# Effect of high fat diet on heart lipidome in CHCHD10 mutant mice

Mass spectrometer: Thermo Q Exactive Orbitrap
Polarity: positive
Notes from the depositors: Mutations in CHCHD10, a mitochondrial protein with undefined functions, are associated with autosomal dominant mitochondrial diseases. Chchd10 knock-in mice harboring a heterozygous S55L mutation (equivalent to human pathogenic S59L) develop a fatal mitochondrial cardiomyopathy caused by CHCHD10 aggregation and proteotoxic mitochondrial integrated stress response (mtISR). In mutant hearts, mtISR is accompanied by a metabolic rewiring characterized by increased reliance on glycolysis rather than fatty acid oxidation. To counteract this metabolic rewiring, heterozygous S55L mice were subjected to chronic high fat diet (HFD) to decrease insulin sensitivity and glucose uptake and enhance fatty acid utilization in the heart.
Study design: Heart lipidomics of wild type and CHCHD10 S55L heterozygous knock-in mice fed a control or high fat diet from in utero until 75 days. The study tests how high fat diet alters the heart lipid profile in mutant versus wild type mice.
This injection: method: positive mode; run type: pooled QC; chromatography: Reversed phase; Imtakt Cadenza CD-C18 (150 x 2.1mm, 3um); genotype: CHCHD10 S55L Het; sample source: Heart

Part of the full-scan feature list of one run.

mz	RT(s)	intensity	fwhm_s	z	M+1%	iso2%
338.3408	931	3.5e5	10	-	-	-
1197.7444	933	2.0e6	14	1	45	-
313.2728	933	5.4e5	13	-	-	-
724.6294	933	4.1e5	10	-	-	-
904.5884	934	2.0e6	13	1	60	13
1167.7017	934	1.7e6	14	1	63	36
627.5334	934	1.4e6	14	1	54	-
909.5445	934	1.2e6	10	1	52	-
887.5601	934	9.1e5	13	1	49	-
664.5122	934	6.0e5	11	1	60	-
575.4437	934	5.1e5	15	-	-	-
392.2865	934	3.9e5	61	-	-	-
884.5323	934	3.7e5	11	-	-	-
741.5548	935	2.0e6	21	1	43	-
632.5272	935	1.0e6	18	1	42	-
718.5369	935	6.7e5	29	-	-	-
845.5269	935	4.2e5	10	-	-	-
601.5181	937	3.4e6	22	1	48	15
890.5728	937	2.6e6	12	1	62	-
720.4958	937	2.5e6	13	1	51	13
613.5181	937	2.1e6	12	1	48	10
553.3885	937	1.6e6	15	1	41	-
895.5292	937	1.3e6	11	1	62	20
773.5316	937	9.7e5	12	1	56	-
750.5040	937	9.0e5	14	1	38	-
710.5922	937	7.5e5	17	1	58	-
1046.6581	937	7.2e5	11	1	53	32
569.3626	937	7.1e5	15	1	46	-
1189.6848	937	5.5e5	10	1	58	-
742.4760	937	5.4e5	10	1	21	-
589.4600	937	3.7e5	8	-	-	-
795.5132	938	1.8e6	17	1	52	-
873.5452	938	1.4e6	13	1	58	14
618.5118	938	7.2e5	21	1	46	-
548.5392	938	7.2e5	13	-	-	-
971.5760	938	3.7e5	8	-	-	-
794.5361	938	3.6e5	11	-	-	-
776.5810	938	3.6e5	8	-	-	-
788.5568	939	5.0e6	13	1	60	69
728.6028	939	1.6e6	14	1	49	-
822.5978	939	7.6e5	13	1	52	-
890.6518	939	7.3e5	14	1	52	-
569.3837	939	4.6e5	13	1	27	-
816.5875	941	6.8e6	13	1	55	18
814.5357	941	4.1e6	13	1	53	28
730.5360	941	3.4e6	21	1	46	13
564.4281	941	1.4e6	17	1	41	-
1163.7394	941	8.0e5	13	1	77	-
836.5154	941	5.1e5	8	1	56	-
714.5057	942	4.2e6	14	1	44	11
810.5292	942	1.1e6	20	1	56	35
736.4866	942	6.9e5	14	1	46	-
617.5129	942	4.4e5	11	-	-	-
799.5164	942	4.4e5	10	1	76	-
727.5741	942	3.9e5	15	-	-	-
429.3717	944	4.4e5	18	-	-	-
516.4250	944	3.6e5	8	-	-	-
740.5575	945	3.9e6	11	-	-	-
802.4765	945	3.2e6	10	1	41	16
754.5492	945	1.8e6	14	-	-	-
623.5022	945	9.5e5	11	1	51	-
808.4845	945	9.3e5	11	1	50	-
813.4999	945	8.1e5	8	1	36	-
793.5088	945	7.0e5	11	-	-	-
777.6115	945	7.0e5	11	1	54	-
339.2885	947	7.2e6	13	1	24	4
792.5739	947	4.9e6	13	1	52	-
778.5362	947	4.2e6	14	1	42	-
797.5281	947	3.9e6	10	1	44	11
777.5340	947	3.8e6	14	-	-	-
775.5459	947	3.5e6	13	-	-	-
880.5807	947	1.2e6	13	1	47	-
826.5942	948	1.5e6	14	1	61	17
750.5623	948	1.1e6	8	1	40	-
794.5094	948	9.8e5	11	-	-	-
892.5695	948	8.7e5	10	1	44	-
819.5096	948	4.0e5	7	-	-	-
800.5764	949	5.9e5	8	1	74	-
714.5410	949	5.8e5	10	-	-	-
776.5553	951	3.9e6	11	1	24	-
870.5370	951	3.6e6	8	1	59	19
832.5001	951	2.0e6	10	-	-	-
812.5137	951	1.3e6	8	-	-	-
939.5420	951	8.3e5	4	-	-	-
607.4907	951	3.6e5	8	-	-	-
876.6211	951	3.6e5	5	-	-	-
766.5707	952	2.6e6	11	1	57	-
776.5215	952	2.3e6	15	-	-	-
820.5828	952	1.3e6	15	-	-	-
734.5752	952	1.2e6	8	1	46	-
745.5842	952	9.1e5	8	1	67	-
850.5939	952	4.3e5	13	-	-	-
802.5919	952	4.2e5	8	-	-	-
926.5704	952	4.1e5	10	-	-	-
754.6154	952	3.9e5	8	-	-	-
832.6656	954	2.0e6	7	-	-	-
738.5032	955	3.4e6	11	1	59	-
836.5398	955	2.1e6	10	1	55	-
601.5192	958	3.0e6	14	1	42	-
818.0542	959	2.2e6	15	-	-	-
742.5619	960	5.7e6	11	-	-	-
790.5719	962	5.6e6	15	1	50	-
627.5338	963	2.1e6	21	-	-	-
569.5407	963	1.6e6	9	-	-	-
743.5644	965	2.8e6	11	-	-	-
764.5568	970	6.8e6	11	1	45	-
933.5443	970	3.7e6	11	1	60	-
599.5016	970	1.5e6	12	-	-	-
904.5914	970	1.2e6	23	-	-	-
789.5272	970	8.8e5	7	-	-	-
802.5945	972	2.5e6	10	-	-	-
716.5580	972	1.2e6	12	-	-	-
600.5052	972	1.0e6	7	-	-	-
864.6194	972	1.0e6	16	-	-	-
762.5017	973	5.8e6	12	1	47	-
831.5672	973	1.4e6	11	-	-	-
776.5806	973	1.3e6	10	-	-	-
870.5362	974	2.7e6	11	1	47	25
480.5492	974	1.4e6	11	-	-	-
778.4762	974	1.0e6	7	-	-	-
718.5352	974	5.4e5	8	-	-	-
794.5077	976	5.7e6	8	1	50	13
714.5060	976	2.1e6	17	1	58	-
696.4938	976	1.1e6	10	-	-	-
922.5767	976	1.1e6	11	1	73	-
810.4784	976	8.8e5	5	-	-	-
842.5575	976	6.8e5	8	-	-	-
882.5953	976	6.1e5	15	-	-	-
781.5558	976	4.2e5	10	-	-	-
778.5728	977	4.2e6	8	1	44	-
884.6117	977	1.9e6	16	1	53	-
913.5251	977	7.5e5	7	-	-	-
880.5803	977	5.5e5	15	-	-	-
392.2868	977	3.9e5	7	-	-	-
815.5369	977	3.6e5	7	-	-	-
828.6057	979	1.2e6	5	-	-	-
744.4932	979	9.8e5	11	-	-	-
728.5174	980	4.0e6	10	1	52	-
862.6216	980	7.5e5	11	-	-	-
841.5569	981	1.5e6	16	-	-	-
804.5872	981	1.0e6	10	-	-	-
818.5655	981	6.7e5	10	-	-	-
826.5946	981	6.7e5	10	-	-	-
794.5654	983	3.8e6	19	1	63	-
685.5642	983	6.4e5	10	-	-	-
752.5197	984	2.2e6	12	1	43	-
704.4942	985	1.8e6	11	-	-	-
276.9337	985	5.0e5	12	-	-	-
796.5832	987	4.3e6	12	1	62	-
704.6279	987	3.4e6	10	-	-	-
874.4938	987	2.0e6	12	-	-	-
522.5966	987	1.7e6	10	1	26	-
721.5843	987	1.4e6	7	-	-	-
812.5401	987	1.2e6	11	-	-	-
722.5104	987	1.2e6	10	-	-	-
532.4103	988	9.8e5	6	-	-	-
863.5598	988	9.5e5	8	-	-	-
766.5723	990	5.7e6	11	1	59	-
747.5126	990	2.0e6	9	-	-	-
752.5559	990	1.9e6	8	1	68	-
937.6613	990	1.6e6	10	-	-	-
760.6251	990	1.3e6	6	-	-	-
816.5503	990	1.1e6	8	-	-	-
862.5550	990	1.0e6	10	-	-	-
737.6394	992	8.5e6	12	-	-	-
820.5214	992	3.2e6	11	-	-	-
740.5552	992	1.7e6	12	-	-	-
746.5119	994	4.7e6	11	-	-	-
577.5177	994	4.0e6	9	1	41	-
850.5580	996	3.5e6	13	1	48	-
782.4494	999	5.4e6	13	-	-	-
583.3228	999	2.8e6	11	-	-	-
645.5440	1000	4.4e6	12	-	-	-
988.6828	1000	3.2e6	8	-	-	-
603.2913	1000	2.5e6	11	-	-	-
925.5143	1000	2.2e6	12	-	-	-
820.5820	1003	6.5e6	13	1	55	33
341.3041	1003	5.1e6	13	1	19	-
361.2728	1003	9.2e5	9	-	-	-
830.5643	1004	3.5e6	12	1	57	-
989.6862	1004	2.1e6	7	-	-	-
913.5781	1005	4.3e6	11	1	67	-
768.5884	1005	2.4e6	11	-	-	-
646.5467	1005	2.0e6	13	-	-	-
734.5097	1007	3.0e6	8	1	34	-
796.5837	1007	8.3e5	9	-	-	-
876.5713	1008	2.6e6	5	-	-	-
786.5016	1009	6.0e6	9	1	56	-
865.6401	1009	3.0e6	8	-	-	-
742.5737	1012	2.2e6	9	-	-	-
762.5258	1012	1.4e6	10	-	-	-
649.5175	1013	8.1e6	9	1	66	-
763.5828	1013	2.2e6	13	-	-	-
796.5234	1016	2.9e6	13	-	-	-
774.5422	1017	3.0e6	9	1	41	-
551.5028	1020	2.4e6	8	-	-	-
722.5113	1022	3.3e6	10	-	-	-
815.5502	1024	3.4e6	13	-	-	-
846.5977	1025	2.3e6	10	-	-	-
771.5133	1026	2.9e6	13	1	47	-
862.6187	1026	1.2e6	26	-	-	-
826.5590	1030	4.9e6	10	1	46	-
733.5548	1031	4.5e6	16	1	34	-
804.5484	1031	2.3e6	10	-	-	-
841.5697	1031	1.5e6	10	-	-	-
834.5288	1031	1.5e6	15	-	-	-
889.5666	1031	1.4e6	11	-	-	-
822.5410	1033	3.9e6	9	-	-	-
770.5646	1033	1.3e6	13	-	-	-
531.4067	1034	2.1e6	8	-	-	-
799.5470	1034	1.3e6	6	-	-	-
724.5270	1035	4.0e6	11	1	47	-
762.5032	1037	6.4e6	10	1	58	-
690.5073	1037	2.3e6	10	-	-	-
710.5113	1037	1.9e6	6	-	-	-
797.5288	1037	1.5e6	9	-	-	-
820.5461	1039	5.1e6	10	1	42	-
641.3024	1039	1.5e6	5	-	-	-
605.5399	1040	3.2e6	21	-	-	-
852.5701	1040	4.7e5	8	-	-	-
830.5661	1041	5.7e6	14	1	67	-
861.6191	1041	4.4e6	26	-	-	-
690.5413	1041	3.0e6	13	1	48	-
698.5099	1041	1.9e6	6	-	-	-
814.6115	1041	1.6e6	16	-	-	-
846.5412	1041	1.5e6	10	-	-	-
700.5698	1043	3.5e6	9	1	47	-
778.5357	1043	2.3e6	15	-	-	-
736.5282	1045	1.4e6	9	-	-	-
653.5492	1046	6.3e6	13	1	40	-
785.5109	1046	3.9e6	9	-	-	-
913.5795	1046	3.8e6	9	1	46	-
785.6621	1046	3.5e6	15	-	-	-
850.5566	1046	2.9e6	13	-	-	-
744.5540	1046	2.2e6	9	1	70	-
867.6551	1046	2.0e6	13	1	61	-
785.5270	1046	1.9e6	11	-	-	-
881.5913	1046	1.3e6	9	-	-	-
651.5322	1046	5.9e5	26	-	-	-
911.5606	1049	4.4e6	12	1	57	-
851.5615	1050	1.4e6	10	-	-	-
666.5283	1050	1.2e6	15	-	-	-
804.5864	1053	7.2e6	11	1	51	-
918.6852	1053	2.2e6	7	1	52	-
341.3043	1053	6.1e5	9	-	-	-
757.6370	1054	2.3e6	9	-	-	-
576.5698	1054	2.2e6	7	-	-	-
388.3410	1054	1.4e6	7	-	-	-
738.6213	1054	1.4e6	5	-	-	-
826.5578	1054	1.0e6	14	-	-	-
774.5891	1055	5.9e6	10	1	29	-
814.5711	1055	2.7e6	5	-	-	-
818.5669	1055	2.3e6	17	1	58	-
1191.7699	1055	1.9e6	6	1	82	-
641.5493	1055	1.8e6	6	-	-	-
856.5680	1055	1.2e6	6	-	-	-
864.5708	1055	1.1e6	5	-	-	-
742.5707	1055	1.0e6	5	-	-	-
339.2884	1055	9.3e5	4	-	-	-
901.5776	1055	8.6e5	6	-	-	-
738.5034	1056	4.6e6	9	1	38	-
918.6059	1056	2.1e6	6	1	61	-
429.3722	1059	1.4e6	5	-	-	-
817.6414	1059	1.2e6	5	1	52	-
882.5831	1059	1.1e6	8	-	-	-
554.4772	1059	9.4e5	9	-	-	-
518.4923	1060	4.2e6	11	1	55	-
786.4805	1060	2.7e6	12	1	65	-
526.2920	1061	3.1e6	13	1	36	-
391.2834	1061	1.5e6	11	-	-	-
654.5518	1061	1.5e6	11	-	-	-
849.6465	1062	4.4e6	12	1	57	-
508.2813	1062	4.3e6	13	1	40	-
385.2728	1062	4.3e6	13	-	-	-
886.6293	1062	3.7e6	17	1	64	36
719.5751	1062	3.0e6	16	-	-	-
364.2602	1062	2.3e6	10	-	-	-
820.5790	1062	2.1e6	18	-	-	-
749.4388	1062	1.8e6	9	-	-	-
747.6000	1064	8.3e6	11	-	-	-
536.5029	1064	3.0e6	11	1	43	-
843.6558	1064	1.6e6	8	-	-	-
601.5183	1065	8.5e6	11	1	56	-
804.5515	1065	2.4e6	12	1	75	-
774.4822	1066	4.1e6	7	-	-	-
807.6361	1066	3.5e6	7	-	-	-
805.6411	1066	2.0e6	7	-	-	-
372.3184	1066	1.5e6	12	-	-	-
386.2764	1066	1.3e6	11	-	-	-
718.5723	1067	6.3e6	15	-	-	-
920.5987	1067	4.7e6	7	1	72	-
633.5222	1067	4.3e6	11	1	51	-
754.5379	1067	1.4e6	11	-	-	-
796.5264	1068	8.3e6	8	1	46	20
875.6596	1068	2.3e6	9	-	-	-
812.4986	1068	2.0e6	5	-	-	-
954.6075	1071	2.6e6	6	-	-	-
591.5333	1072	3.9e6	9	1	41	-
814.6126	1077	2.7e6	13	-	-	-
834.4691	1080	7.1e6	14	1	63	-
625.5190	1080	3.0e6	14	-	-	-
536.1648	1080	2.7e6	13	1	32	-
800.5554	1081	4.2e6	11	1	73	-
924.5960	1082	6.0e6	10	1	65	-
692.5222	1082	2.6e6	12	1	44	-
550.6273	1084	7.8e6	11	1	44	-
780.5901	1084	3.4e6	10	-	-	-
872.5521	1085	4.2e6	17	1	59	-
710.5593	1085	4.2e6	11	-	-	-
577.5180	1085	2.4e6	9	-	-	-
651.5330	1085	2.3e6	10	-	-	-
570.5465	1085	2.2e6	7	-	-	-
733.5463	1085	1.6e6	8	-	-	-
765.5264	1085	1.5e6	9	-	-	-
628.5369	1086	1.5e6	6	-	-	-
372.3186	1086	1.3e6	14	-	-	-
603.5339	1086	1.2e6	15	-	-	-
848.6123	1087	1.9e6	8	-	-	-
904.5894	1087	1.7e6	9	-	-	-
531.4064	1087	1.6e6	6	-	-	-
862.6302	1090	8.6e6	14	1	49	13
806.6038	1090	5.7e6	9	1	56	-
797.5844	1090	1.1e6	10	-	-	-
718.5364	1090	9.2e5	10	-	-	-
583.5079	1091	5.2e6	8	1	40	-
762.5386	1091	5.0e6	10	1	48	-
361.2729	1091	2.0e6	8	-	-	-
719.6038	1091	1.7e6	5	-	-	-
364.2600	1091	1.7e6	7	-	-	-
508.5812	1092	6.3e6	9	1	43	-
780.5526	1092	5.2e6	10	1	62	-
896.5981	1092	4.1e6	9	1	59	-
484.2811	1092	2.3e6	8	-	-	-
502.2917	1092	1.7e6	7	-	-	-
772.5249	1094	7.7e6	9	1	40	-
864.5716	1094	1.6e6	7	-	-	-
609.5225	1096	3.8e6	8	-	-	-
866.5825	1096	3.5e6	8	-	-	-
798.5400	1096	2.3e6	8	-	-	-
778.5631	1097	5.6e6	9	-	-	-
780.5891	1097	4.3e6	6	-	-	-
512.5301	1097	2.6e6	10	-	-	-
820.5837	1097	1.9e6	5	-	-	-
865.5773	1100	6.1e6	12	-	-	-
848.5573	1104	3.0e6	10	-	-	-
430.3802	1105	1.3e6	13	-	-	-
901.5981	1107	3.5e6	5	-	-	-
821.6232	1108	5.0e6	10	-	-	-
369.3510	1109	2.6e6	8	-	-	-
908.6193	1111	3.9e6	7	-	-	-
631.5644	1111	3.7e6	9	-	-	-
632.5682	1111	2.7e6	9	-	-	-
770.6038	1112	5.4e6	10	1	61	-
632.5239	1112	2.3e6	5	-	-	-
893.6709	1113	4.6e6	9	1	83	-
806.5671	1113	2.6e6	8	-	-	-
879.6555	1113	2.2e6	5	-	-	-
786.4379	1118	4.1e6	10	-	-	-
759.6288	1125	3.4e6	12	-	-	-
824.5536	1126	4.8e6	14	-	-	-
774.5415	1126	3.3e6	8	-	-	-
780.5502	1127	6.2e6	8	1	52	-
692.5203	1129	5.9e6	8	-	-	-
702.5424	1129	3.5e6	8	-	-	-
816.5731	1129	3.0e6	12	-	-	-
793.5864	1129	2.0e6	12	-	-	-
682.5377	1130	7.1e6	8	1	39	-
728.5551	1130	4.9e6	9	1	40	-
577.5185	1130	3.7e6	9	1	26	-
763.5946	1130	2.7e6	11	-	-	-
809.6490	1131	6.8e6	12	-	-	-
825.6148	1131	6.5e6	9	-	-	-
631.5650	1131	2.8e6	6	-	-	-
766.5355	1131	2.8e6	6	-	-	-
372.3184	1131	1.8e6	10	-	-	-
732.6074	1133	7.8e6	29	-	-	-
782.5669	1133	3.7e6	9	1	55	-
791.5346	1135	6.9e6	15	-	-	-
869.6698	1135	6.8e6	12	1	69	-
806.5081	1135	2.4e6	11	-	-	-
341.3040	1136	1.1e6	8	-	-	-
823.6372	1137	7.9e6	10	-	-	-
855.6567	1137	3.3e6	14	1	66	-
773.5863	1140	4.2e6	11	-	-	-
653.5486	1140	3.2e6	11	-	-	-
627.5042	1141	2.3e6	6	-	-	-
669.3323	1142	2.1e6	7	-	-	-
812.6780	1144	8.5e6	11	-	-	-
812.7167	1144	4.9e6	8	-	-	-
764.5586	1144	4.1e6	11	1	67	-
728.6016	1144	3.1e6	7	-	-	-
777.6402	1145	3.9e6	21	1	56	-
809.5843	1145	2.6e6	34	-	-	-
817.6283	1145	2.0e6	8	-	-	-
772.5831	1146	7.6e6	12	-	-	-
850.6289	1148	8.4e6	10	1	56	-
758.5674	1148	5.7e6	15	1	55	-
808.6199	1148	1.8e6	5	-	-	-
790.5630	1150	2.9e6	11	-	-	-
782.5081	1150	2.0e6	10	-	-	-
